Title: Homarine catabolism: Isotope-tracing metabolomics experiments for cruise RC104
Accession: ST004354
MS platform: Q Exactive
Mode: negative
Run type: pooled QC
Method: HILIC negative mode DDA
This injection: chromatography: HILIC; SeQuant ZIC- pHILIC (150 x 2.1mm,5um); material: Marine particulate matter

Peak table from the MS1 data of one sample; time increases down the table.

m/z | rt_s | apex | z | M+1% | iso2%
108.0554 | 576 | 1.9e4 | - | - | -
170.8808 | 576 | 1.8e4 | - | - | -
156.0003 | 576 | 1.4e4 | - | - | -
133.0395 | 576 | 1.4e4 | - | - | -
96.9207 | 578 | 5.2e4 | - | - | -
131.0351 | 578 | 4.4e4 | - | - | -
210.9310 | 578 | 3.6e4 | - | - | -
110.9332 | 578 | 2.4e4 | - | - | -
160.9049 | 578 | 1.8e4 | - | - | -
232.7973 | 578 | 1.5e4 | - | - | -
188.8183 | 578 | 1.4e4 | - | - | -
118.8893 | 578 | 1.3e4 | - | - | -
312.9081 | 579 | 5.3e4 | - | - | -
330.9187 | 579 | 5.1e4 | - | - | -
187.0968 | 579 | 2.7e4 | - | - | -
234.7945 | 579 | 1.2e4 | - | - | -
138.8744 | 580 | 8.8e4 | - | - | -
114.8943 | 580 | 4.3e4 | - | - | -
93.0438 | 580 | 2.3e4 | - | - | -
206.7912 | 580 | 2.1e4 | - | - | -
161.9017 | 580 | 2.0e4 | - | - | -
138.8590 | 580 | 1.7e4 | - | - | -
211.2789 | 581 | 3.7e4 | - | - | -
190.8160 | 581 | 2.5e4 | - | - | -
212.2363 | 581 | 2.5e4 | - | - | -
174.8279 | 581 | 2.1e4 | - | - | -
116.0025 | 581 | 2.1e4 | - | - | -
248.9243 | 582 | 3.9e4 | - | - | -
96.9588 | 582 | 3.1e4 | - | - | -
311.9118 | 582 | 1.5e4 | - | - | -
248.9729 | 582 | 1.2e4 | - | - | -
212.9474 | 583 | 8.0e4 | - | - | -
140.8714 | 583 | 4.8e4 | - | - | -
214.9446 | 583 | 3.1e4 | - | - | -
173.8281 | 583 | 2.1e4 | - | - | -
204.8480 | 583 | 1.9e4 | - | - | -
155.8646 | 583 | 1.3e4 | - | - | -
136.8620 | 585 | 6.3e4 | - | - | -
244.0822 | 585 | 4.5e4 | - | - | -
156.0043 | 585 | 3.5e4 | - | - | -
250.9214 | 585 | 3.3e4 | - | - | -
166.8353 | 585 | 2.1e4 | - | - | -
222.8142 | 585 | 1.3e4 | - | - | -
98.9726 | 586 | 4.8e4 | - | - | -
171.8310 | 586 | 4.8e4 | - | - | -
332.9156 | 586 | 2.7e4 | - | - | -
212.1322 | 586 | 2.0e4 | - | - | -
226.8084 | 586 | 1.7e4 | - | - | -
172.8312 | 586 | 1.4e4 | - | - | -
313.9080 | 587 | 1.5e4 | - | - | -
96.9859 | 587 | 1.3e4 | - | - | -
96.9208 | 588 | 6.5e4 | - | - | -
258.9208 | 588 | 2.6e4 | - | - | -
96.9531 | 588 | 2.2e4 | - | - | -
314.9052 | 588 | 2.2e4 | - | - | -
211.2789 | 588 | 2.2e4 | - | - | -
76.9576 | 588 | 2.0e4 | - | - | -
188.0920 | 588 | 1.9e4 | - | - | -
190.8762 | 588 | 1.8e4 | - | - | -
136.0504 | 590 | 7.0e4 | - | - | -
131.0351 | 590 | 6.9e4 | - | - | -
171.0666 | 590 | 6.6e4 | - | - | -
118.0398 | 590 | 5.2e4 | - | - | -
157.0509 | 590 | 5.1e4 | - | - | -
163.0615 | 590 | 4.9e4 | - | - | -
147.0664 | 590 | 4.3e4 | - | - | -
93.0081 | 590 | 3.7e4 | - | - | -
159.0666 | 590 | 3.2e4 | - | - | -
116.0241 | 590 | 2.1e4 | - | - | -
149.0453 | 590 | 2.0e4 | - | - | -
90.0084 | 590 | 1.9e4 | - | - | -
188.8470 | 590 | 1.6e4 | - | - | -
172.0619 | 590 | 1.6e4 | - | - | -
123.0187 | 590 | 1.4e4 | - | - | -
156.9967 | 591 | 6.0e4 | - | - | -
253.0925 | 591 | 1.9e4 | - | - | -
66.0085 | 591 | 1.7e4 | - | - | -
152.0452 | 591 | 1.3e4 | - | - | -
61.0038 | 591 | 1.2e4 | - | - | -
158.8455 | 591 | 1.2e4 | - | - | -
177.0395 | 592 | 5.9e4 | - | - | -
196.0642 | 592 | 2.5e4 | - | - | -
150.8855 | 592 | 1.6e4 | - | - | -
291.0665 | 593 | 2.2e4 | - | - | -
116.0026 | 594 | 2.9e4 | - | - | -
107.0368 | 594 | 1.2e4 | - | - | -
164.8385 | 595 | 6.4e4 | - | - | -
211.2791 | 595 | 2.4e4 | - | - | -
232.9242 | 595 | 1.5e4 | - | - | -
141.0658 | 595 | 1.4e4 | - | - | -
61.1150 | 597 | 7.4e4 | - | - | -
289.0693 | 597 | 6.3e4 | - | - | -
328.1682 | 597 | 1.7e4 | - | - | -
99.0186 | 598 | 2.5e4 | - | - | -
180.0657 | 598 | 2.1e4 | - | - | -
215.0320 | 599 | 6.2e4 | - | - | -
210.9413 | 599 | 1.8e4 | - | - | -
198.9536 | 600 | 5.2e4 | - | - | -
138.8744 | 600 | 4.7e4 | - | - | -
216.0983 | 600 | 3.1e4 | - | - | -
